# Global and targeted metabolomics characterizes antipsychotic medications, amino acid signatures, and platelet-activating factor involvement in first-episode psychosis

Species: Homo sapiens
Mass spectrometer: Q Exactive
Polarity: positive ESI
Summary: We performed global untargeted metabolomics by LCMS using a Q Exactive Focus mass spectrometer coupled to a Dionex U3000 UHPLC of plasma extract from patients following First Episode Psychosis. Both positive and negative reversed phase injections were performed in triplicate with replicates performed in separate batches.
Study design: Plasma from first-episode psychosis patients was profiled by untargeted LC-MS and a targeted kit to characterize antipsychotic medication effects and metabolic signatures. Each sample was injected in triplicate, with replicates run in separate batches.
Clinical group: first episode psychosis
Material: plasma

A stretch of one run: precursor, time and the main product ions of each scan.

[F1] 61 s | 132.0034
strong (>30%): 55.9347 72.9371 90.9476 97.0075 99.0031 108.9582 122.0191
medium (5-30%): 71.9293 113.9635 125.9609

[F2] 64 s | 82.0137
strong (>30%): 56.9651
medium (5-30%): 58.9980 71.0292 77.0083 80.0342

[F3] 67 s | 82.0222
strong (>30%): 56.9651
medium (5-30%): 58.9980 71.0291 77.0083
weak (<5%): 51.9182

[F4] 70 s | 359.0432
strong (>30%): 359.0433
medium (5-30%): 62.9819 96.9218 132.0029 199.9906 204.0243 232.8967 269.0481
weak (<5%): 255.0316 301.0384

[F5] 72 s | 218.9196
strong (>30%): 82.9449
medium (5-30%): 76.0125 80.9476 90.9764 91.9250 132.0644 155.1617

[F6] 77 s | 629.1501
strong (>30%): 337.0616
medium (5-30%): 62.9819 315.0796 338.0645 629.1505
weak (<5%): 132.0029 146.0182

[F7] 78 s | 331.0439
strong (>30%): 56.9651
medium (5-30%): 287.0554
weak (<5%): 71.9517 225.0551 243.0654 300.1646 305.0653

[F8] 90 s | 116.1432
strong (>30%): 70.0652
medium (5-30%): 53.0026 56.9651 116.1434
weak (<5%): 55.0182 55.0545 57.0702 59.0494 74.9309 88.0755

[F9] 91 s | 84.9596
strong (>30%): 56.9651
medium (5-30%): 53.0026 56.0498 71.9519 84.9595

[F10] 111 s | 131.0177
strong (>30%): 55.9347 56.9651 72.9372 86.0964 97.0077
medium (5-30%): 53.0026 90.9477 99.0033 122.0193
weak (<5%): 56.0498

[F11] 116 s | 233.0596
strong (>30%): 97.0076 123.0232 165.0338
medium (5-30%): 56.9651 78.9969 139.0180 147.0226 191.0491 233.0596
weak (<5%): 105.0127

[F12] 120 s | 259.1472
strong (>30%): 56.9651
medium (5-30%): 57.0702 60.9579 84.9595 97.0072 109.8526 218.1516 220.1022 234.9535

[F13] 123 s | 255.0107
strong (>30%): 56.9651 231.9952 250.0059
medium (5-30%): 73.9914 255.0123
weak (<5%): 95.0491 221.8749 231.9745

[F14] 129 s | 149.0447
strong (>30%): 56.9652 79.0210 81.0002 91.0573 93.0366 149.0448
medium (5-30%): 62.9898 65.0387 96.9952 97.0077

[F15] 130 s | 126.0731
strong (>30%): 56.9651 84.9596
medium (5-30%): 71.9519 93.0366 102.9702 120.9808

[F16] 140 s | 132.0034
strong (>30%): 86.0964
medium (5-30%): 55.9346 72.9371 90.9475 97.0077 99.0032 122.0191
weak (<5%): 53.0025 69.0699 113.9637

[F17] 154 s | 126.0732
strong (>30%): 56.9651 84.9596
medium (5-30%): 71.9519 93.0366 102.9702 120.9807
weak (<5%): 79.0210

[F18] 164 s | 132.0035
strong (>30%): 55.9347 72.9371 86.0963 90.9476 97.0076 99.0033 122.0193
medium (5-30%): 56.9650 108.9584 125.9609

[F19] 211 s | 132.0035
strong (>30%): 55.9347 72.9372 86.0964 90.9477 97.0075 122.0193
medium (5-30%): 56.9650 99.0031 108.9582 113.9637

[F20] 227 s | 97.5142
strong (>30%): 55.9346 56.9650 72.9371
medium (5-30%): 90.9478
weak (<5%): 53.9366 53.9392 59.0415 62.0666

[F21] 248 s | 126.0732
strong (>30%): 56.9651 84.9596
medium (5-30%): 71.9519 93.0366 102.9702 120.9807
weak (<5%): 79.0210

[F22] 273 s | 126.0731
strong (>30%): 56.9650 84.9596
medium (5-30%): 71.9518 93.0365 102.9701 120.9807
weak (<5%): 75.0261 79.0210 126.0730

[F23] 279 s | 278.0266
strong (>30%): 56.9650 250.0056
medium (5-30%): 231.9953 236.0709
weak (<5%): 132.0607 139.1377 271.9420

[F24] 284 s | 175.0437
strong (>30%): 56.9651 97.0075
medium (5-30%): 55.9347 57.0702 91.9241 125.0031 146.0406
weak (<5%): 58.0656 88.9904 121.0765

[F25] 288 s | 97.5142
strong (>30%): 55.9347 56.9651
medium (5-30%): 72.9372 90.9476

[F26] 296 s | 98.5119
strong (>30%): 56.9650
medium (5-30%): 55.9347 65.9477 72.9372

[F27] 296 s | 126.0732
strong (>30%): 56.9651 84.9596 93.0366
medium (5-30%): 71.9519 102.9702 120.9808
weak (<5%): 75.0259 79.0210 126.0733

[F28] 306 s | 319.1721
strong (>30%): 319.1730
medium (5-30%): 56.9650 127.9448 205.1318
weak (<5%): 63.8840

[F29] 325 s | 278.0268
strong (>30%): 56.9651 231.9949 250.0056
medium (5-30%): 73.9914 236.0717 255.0108 273.0234
weak (<5%): 74.9755 213.9846 237.0753

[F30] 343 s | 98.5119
strong (>30%): 56.9650
medium (5-30%): 55.9347 72.9372 90.9478

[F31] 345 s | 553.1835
strong (>30%): 553.1855
medium (5-30%): 59.9892 62.9820 77.9035 91.9231 103.9845 107.8470 118.9715 461.1135 533.1663

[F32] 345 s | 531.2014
strong (>30%): 531.2037
medium (5-30%): 62.9817 103.0386 118.0812 133.8203

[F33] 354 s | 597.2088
strong (>30%): 597.2099
medium (5-30%): 61.9741 62.9819 77.9687 103.9843 118.9715 147.0027 162.9972
weak (<5%): 107.0078 207.0240

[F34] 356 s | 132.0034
strong (>30%): 55.9347 56.9650 72.9372 90.9475 97.0076 99.0033 122.0192
medium (5-30%): 53.0025 71.9293 86.0963

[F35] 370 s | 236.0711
strong (>30%): 56.9651 231.9951
medium (5-30%): 73.9913 236.0730

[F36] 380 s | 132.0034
strong (>30%): 55.9347 56.9651 72.9371 90.9476 97.0075 99.0032 122.0192
medium (5-30%): 86.0964 93.0365 108.9580

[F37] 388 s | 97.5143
strong (>30%): 56.9651
medium (5-30%): 55.9348 72.9372 90.9476

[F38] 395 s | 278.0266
strong (>30%): 56.9651 231.9959 250.0065
medium (5-30%): 236.0717 255.0113
weak (<5%): 110.1200 175.1964 210.7787

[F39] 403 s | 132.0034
strong (>30%): 55.9347 56.9650 72.9370 90.9477 97.0076 99.0033 122.0191
medium (5-30%): 86.0965 88.0214 93.0365

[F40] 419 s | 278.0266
strong (>30%): 56.9651 231.9947 250.0053
medium (5-30%): 236.0717
weak (<5%): 73.9912 101.9320 273.0200

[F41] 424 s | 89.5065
strong (>30%): 55.9347 56.9651 72.9371
weak (<5%): 51.6046 63.5889 66.5746 71.7625 86.6446

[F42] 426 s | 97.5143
strong (>30%): 56.9650
medium (5-30%): 55.9346 72.9371 90.9476

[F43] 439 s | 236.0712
strong (>30%): 56.9650 231.9944
medium (5-30%): 51.0448 73.9912 236.0713

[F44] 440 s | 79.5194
strong (>30%): 56.9650
medium (5-30%): 53.0026 63.9979
weak (<5%): 51.4766 54.5971 71.0542

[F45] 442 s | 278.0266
strong (>30%): 56.9650 231.9948 250.0050
medium (5-30%): 73.9913 236.0722 255.0113
weak (<5%): 66.9063 101.9320 147.8156 251.0092

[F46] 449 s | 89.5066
strong (>30%): 55.9347 56.9651 72.9371
weak (<5%): 67.0679

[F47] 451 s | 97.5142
strong (>30%): 56.9651
medium (5-30%): 55.9347 72.9371 90.9476

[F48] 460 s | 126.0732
strong (>30%): 56.9651 84.9596
medium (5-30%): 71.9519 93.0365 102.9702 120.9808
weak (<5%): 55.0546

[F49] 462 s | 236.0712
strong (>30%): 56.9651
medium (5-30%): 61.9752 231.9951
weak (<5%): 53.9141

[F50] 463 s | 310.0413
strong (>30%): 56.9651 199.0276 305.0366
medium (5-30%): 181.0172 184.0045 198.0198 217.0383 262.9893 280.9993
weak (<5%): 209.0488

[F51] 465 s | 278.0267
strong (>30%): 56.9650 231.9950 250.0055
medium (5-30%): 73.9913 74.9752 236.0716 255.0111 273.0221
weak (<5%): 213.9846 251.0094

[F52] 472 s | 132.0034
strong (>30%): 72.9373 97.0075 99.0033 122.0189
medium (5-30%): 55.9347 56.9651 71.9293 86.0963 88.0216 90.9477

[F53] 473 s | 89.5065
strong (>30%): 55.9346 56.9650 72.9372
weak (<5%): 69.8814

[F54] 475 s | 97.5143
strong (>30%): 56.9651
medium (5-30%): 55.9347 72.9371 90.9479

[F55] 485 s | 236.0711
strong (>30%): 56.9651 231.9949
medium (5-30%): 159.1900
weak (<5%): 72.0873

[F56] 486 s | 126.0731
strong (>30%): 56.9651 84.9596
medium (5-30%): 71.9519 93.0367 102.9702 120.9808

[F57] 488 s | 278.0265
strong (>30%): 56.9650 231.9948 250.0055
medium (5-30%): 236.0715 255.0112 273.0219
weak (<5%): 73.9912 74.9755 172.0789 251.0080

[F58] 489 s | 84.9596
strong (>30%): 56.9650
medium (5-30%): 71.9520 73.2228 76.3026 84.9595
weak (<5%): 51.7956 59.8762 75.3326

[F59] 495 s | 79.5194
strong (>30%): 53.0025 56.9650
weak (<5%): 63.9980 67.5479 74.9058

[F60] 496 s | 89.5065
strong (>30%): 55.9347 56.9650 72.9370
weak (<5%): 53.8015 64.6980 65.1803 77.2587

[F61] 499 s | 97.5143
strong (>30%): 56.9651
medium (5-30%): 55.9347 72.9373 90.9476
weak (<5%): 91.9254

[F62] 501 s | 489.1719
strong (>30%): 56.9651
medium (5-30%): 172.9427 190.9535 443.1414
weak (<5%): 484.1655

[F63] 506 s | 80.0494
strong (>30%): 53.0025 56.9651
medium (5-30%): 63.9980 80.0493

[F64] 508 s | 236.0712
strong (>30%): 56.9651 231.9955
medium (5-30%): 73.9698 73.9912 74.9755 79.9607 112.0277 119.9418 236.0713

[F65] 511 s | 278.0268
strong (>30%): 56.9651 231.9950 250.0056
medium (5-30%): 74.9754 236.0716 255.0112 273.0215
weak (<5%): 213.9835 232.9975 251.0091

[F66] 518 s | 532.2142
strong (>30%): 56.9650
medium (5-30%): 190.9530 195.9589 213.9686 445.1560 509.1999
weak (<5%): 172.9427 427.1433

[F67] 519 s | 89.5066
strong (>30%): 55.9347 56.9651 72.9371
medium (5-30%): 54.9091

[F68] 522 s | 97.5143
strong (>30%): 56.9651
medium (5-30%): 55.9347 72.9372 90.9474
weak (<5%): 68.8887 79.9358

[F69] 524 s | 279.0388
strong (>30%): 56.9650 250.0054 279.0395
medium (5-30%): 231.9946 251.0087
weak (<5%): 73.9914 232.9987 252.0014

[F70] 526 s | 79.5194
strong (>30%): 53.0026 56.9650
medium (5-30%): 53.9978 55.0181 55.1886 58.4336 63.9978 68.0316

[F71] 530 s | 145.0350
strong (>30%): 62.9292 97.0075 121.9660 122.0192
medium (5-30%): 56.9650 84.9595 88.0756 102.9704
weak (<5%): 71.0491 78.9971

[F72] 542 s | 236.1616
strong (>30%): 56.9650
medium (5-30%): 73.9914 231.9949 236.1606
weak (<5%): 55.9347 57.0703 74.9757 97.9836 213.9254 213.9825

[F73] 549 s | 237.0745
strong (>30%): 56.9651
medium (5-30%): 73.9913 231.9960
weak (<5%): 50.0432 55.9348 63.8973 139.8804 205.7690

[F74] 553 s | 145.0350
strong (>30%): 56.9651 62.9292 97.0076 121.9660 122.0191
medium (5-30%): 84.9595 88.0756
weak (<5%): 55.0544 60.0446 102.9701

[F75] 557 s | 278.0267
strong (>30%): 56.9650 231.9948 250.0055
medium (5-30%): 236.0716 255.0111 273.0211
weak (<5%): 73.9912 74.9753 213.9844 232.9972

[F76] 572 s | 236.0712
strong (>30%): 56.9651
medium (5-30%): 55.0737 55.9347 73.9913 111.1214 149.1200 183.1031 217.8061 231.9945 236.0708

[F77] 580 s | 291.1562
strong (>30%): 291.1566
medium (5-30%): 56.9650 79.0479 113.9113

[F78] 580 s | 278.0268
strong (>30%): 56.9651 231.9950 250.0056
medium (5-30%): 236.0715 255.0112 273.0223
weak (<5%): 73.9914 74.9755 213.9831 232.9976

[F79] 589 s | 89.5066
strong (>30%): 55.9347 56.9650 72.9372
medium (5-30%): 57.9350

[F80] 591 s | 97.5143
strong (>30%): 56.9651
medium (5-30%): 55.9347 72.9371
weak (<5%): 90.9476

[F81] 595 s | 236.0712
strong (>30%): 56.9651 231.9948
medium (5-30%): 100.8871
weak (<5%): 55.9115 95.0798 187.9259

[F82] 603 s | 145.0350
strong (>30%): 62.9292 97.0076 121.9661
medium (5-30%): 56.9651 84.9596 88.0758 122.0191
weak (<5%): 60.0446 99.0034 103.9555

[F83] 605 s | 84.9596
strong (>30%): 56.9651
medium (5-30%): 61.7634 71.5210 75.6407 84.9596
weak (<5%): 52.1016 60.1074

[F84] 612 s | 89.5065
strong (>30%): 55.9347 56.9651 72.9371
weak (<5%): 55.2440 72.7266 74.5241 79.4652

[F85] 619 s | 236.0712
strong (>30%): 56.9650
medium (5-30%): 73.9915 74.9753 137.8434 231.9950 236.0704
weak (<5%): 55.9045 70.9112 105.8469

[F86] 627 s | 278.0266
strong (>30%): 56.9651 231.9946 250.0055
medium (5-30%): 236.0714 255.0110
weak (<5%): 57.0702 73.9914 119.9513 237.0750 268.0179

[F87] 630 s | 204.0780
strong (>30%): 55.9347 72.9371 90.9475 113.9636 131.9744
medium (5-30%): 56.9651 108.9583 154.9905
weak (<5%): 57.0700 91.9250

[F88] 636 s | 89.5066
strong (>30%): 55.9347 56.9651 72.9371
medium (5-30%): 57.9350

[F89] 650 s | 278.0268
strong (>30%): 56.9651 231.9949 250.0055
medium (5-30%): 73.9913 74.9754 236.0716 255.0108 273.0210
weak (<5%): 232.9984 251.0087

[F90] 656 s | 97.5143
strong (>30%): 56.9651
medium (5-30%): 55.9347 72.9371
weak (<5%): 90.9477

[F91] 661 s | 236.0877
strong (>30%): 56.9650
medium (5-30%): 107.0856 109.0072 146.8419 196.1699 231.9949
weak (<5%): 55.0549 58.0195 123.0543

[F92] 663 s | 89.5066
strong (>30%): 55.9347 56.9651 72.9371
medium (5-30%): 57.9350

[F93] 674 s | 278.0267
strong (>30%): 56.9651 231.9948 250.0059
medium (5-30%): 236.0703 255.0106
weak (<5%): 73.9914 105.9671 213.9850 232.9994

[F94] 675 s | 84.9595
strong (>30%): 56.9651
medium (5-30%): 53.0027 55.6015 59.3487 68.6683 69.7905 84.9595
weak (<5%): 66.8694

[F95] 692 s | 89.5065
strong (>30%): 55.9346 56.9651 57.9351 72.9372
medium (5-30%): 71.9402 74.0013
weak (<5%): 50.0210 63.9897

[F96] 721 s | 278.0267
strong (>30%): 56.9650 231.9957 250.0053
medium (5-30%): 73.9913 236.0719
weak (<5%): 55.9348 57.0701 73.0314 149.0228 255.0108

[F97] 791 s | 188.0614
strong (>30%): 55.9346 56.9650 57.0701
medium (5-30%): 53.0024 72.9372 73.9911 90.9476 106.9047 164.9846 168.8881

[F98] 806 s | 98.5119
strong (>30%): 56.9651
medium (5-30%): 52.0823 55.9346 57.9351 72.9369 86.9693

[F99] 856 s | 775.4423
strong (>30%): 399.2172
medium (5-30%): 86.0964 159.0086 184.0730 313.1804 400.2209
weak (<5%): 124.9996

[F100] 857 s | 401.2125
strong (>30%): 159.0086 401.2177
medium (5-30%): 86.0963 160.0123 161.0041 184.0730 276.7773 314.1833 315.1787
weak (<5%): 313.1817

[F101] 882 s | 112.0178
strong (>30%): 57.9351 59.9305
medium (5-30%): 53.7660 61.9282 65.5958 80.2105 84.7649 85.2291
weak (<5%): 50.7449 52.4206
